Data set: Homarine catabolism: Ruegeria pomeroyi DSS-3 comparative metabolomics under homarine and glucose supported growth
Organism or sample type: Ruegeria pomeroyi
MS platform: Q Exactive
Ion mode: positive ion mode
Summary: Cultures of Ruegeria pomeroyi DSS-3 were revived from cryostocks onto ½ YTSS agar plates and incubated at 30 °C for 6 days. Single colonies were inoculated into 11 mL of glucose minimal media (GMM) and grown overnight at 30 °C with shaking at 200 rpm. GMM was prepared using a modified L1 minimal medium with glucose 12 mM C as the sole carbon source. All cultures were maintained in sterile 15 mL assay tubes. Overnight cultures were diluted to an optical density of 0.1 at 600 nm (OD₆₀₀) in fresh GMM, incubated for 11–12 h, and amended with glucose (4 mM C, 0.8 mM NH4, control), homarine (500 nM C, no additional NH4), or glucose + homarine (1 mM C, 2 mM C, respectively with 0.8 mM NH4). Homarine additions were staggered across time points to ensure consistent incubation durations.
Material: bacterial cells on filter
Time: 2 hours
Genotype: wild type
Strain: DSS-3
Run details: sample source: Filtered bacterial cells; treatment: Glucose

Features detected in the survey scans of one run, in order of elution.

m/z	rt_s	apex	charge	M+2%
83.0861	484	1.8e4	-	-
149.0598	484	1.6e4	-	-
509.7508	485	2.0e4	-	-
137.1302	486	4.4e4	-	-
504.7950	486	2.5e4	-	-
218.2116	486	1.6e4	-	-
138.1365	487	1.3e5	-	-
92.1315	487	3.8e4	-	-
126.1028	487	2.0e4	-	-
164.1071	487	1.6e4	-	-
93.1378	488	1.1e5	-	-
315.8453	488	2.6e4	-	-
199.1806	488	1.9e4	-	-
605.7439	489	4.1e4	-	-
114.9868	490	4.0e4	-	-
312.8877	490	3.5e4	-	-
607.7417	490	2.8e4	-	-
275.1602	490	2.4e4	-	-
510.7891	490	1.6e4	-	-
142.0801	491	4.3e4	-	-
508.7915	491	3.0e4	-	-
85.1328	492	1.0e5	-	-
102.0666	492	9.8e4	-	-
124.0871	492	4.8e4	-	-
100.0510	492	3.6e4	-	-
310.8899	492	3.2e4	-	-
156.0768	492	3.2e4	-	-
131.0815	492	3.1e4	-	-
98.9846	492	3.0e4	-	-
115.0869	492	2.9e4	-	-
152.0819	492	2.7e4	-	-
154.0976	492	2.6e4	-	-
85.0403	492	2.3e4	-	-
136.0870	492	2.2e4	-	-
122.5473	492	1.8e4	-	-
118.0622	492	1.7e4	-	-
116.9848	493	4.4e4	-	-
610.6992	493	3.1e4	-	-
511.7489	493	2.7e4	-	-
608.7011	493	2.4e4	-	-
169.0972	493	2.2e4	-	-
603.7456	494	2.9e4	-	-
126.0528	494	1.9e4	-	-
284.2947	494	1.7e4	-	-
220.1181	495	1.6e4	-	-
513.7467	496	2.9e4	-	-
199.0377	497	1.2e5	-	-
197.0397	497	1.2e5	-	-
506.7937	497	3.7e4	-	-
234.1852	497	3.3e4	-	-
175.1078	497	2.6e4	-	-
288.2896	497	2.4e4	-	-
140.0107	497	2.1e4	-	-
137.1075	497	2.0e4	-	-
475.2975	497	2.0e4	-	-
516.7040	497	1.9e4	-	-
217.1072	497	1.9e4	-	-
174.1238	497	1.8e4	-	-
241.9600	497	1.7e4	-	-
155.1067	497	1.7e4	-	-
394.3525	497	1.7e4	-	-
420.3319	497	1.7e4	-	-
317.8432	498	3.3e4	-	-
228.2322	498	2.1e4	-	-
138.0913	499	6.7e4	-	-
320.8007	499	1.6e4	-	-
153.0910	501	1.7e4	-	-
318.9387	501	1.6e4	-	-
81.0454	502	9.8e4	-	-
141.0509	506	2.8e4	-	-
102.0554	506	1.9e4	-	-
159.0765	507	5.2e4	-	-
143.1544	507	3.5e4	-	-
141.0659	509	4.3e4	-	-
142.0800	509	2.4e4	-	-
337.9829	509	5.0e4	-	-
165.9239	509	3.9e4	-	-
266.0747	509	2.2e4	-	-
126.8955	510	1.8e5	-	-
106.0529	510	3.2e4	-	-
124.8975	511	1.8e5	-	-
142.8694	511	4.1e4	-	-
208.1697	511	2.4e4	-	-
193.0949	511	1.8e4	-	-
244.0929	514	1.4e5	-	-
128.1432	514	3.1e4	-	-
162.0088	514	1.9e4	-	-
194.1177	514	1.7e5	-	-
250.1779	514	2.2e4	-	-
335.9851	515	5.2e4	-	-
167.9219	515	3.8e4	-	-
140.8713	515	3.7e4	-	-
439.8911	515	1.9e4	-	-
330.7114	515	1.7e4	-	-
183.1857	515	1.6e4	-	-
128.9536	516	4.5e4	-	-
266.0999	516	2.2e4	-	-
100.0874	516	1.6e4	-	-
62.9825	517	3.2e4	-	-
198.1236	517	2.3e4	-	-
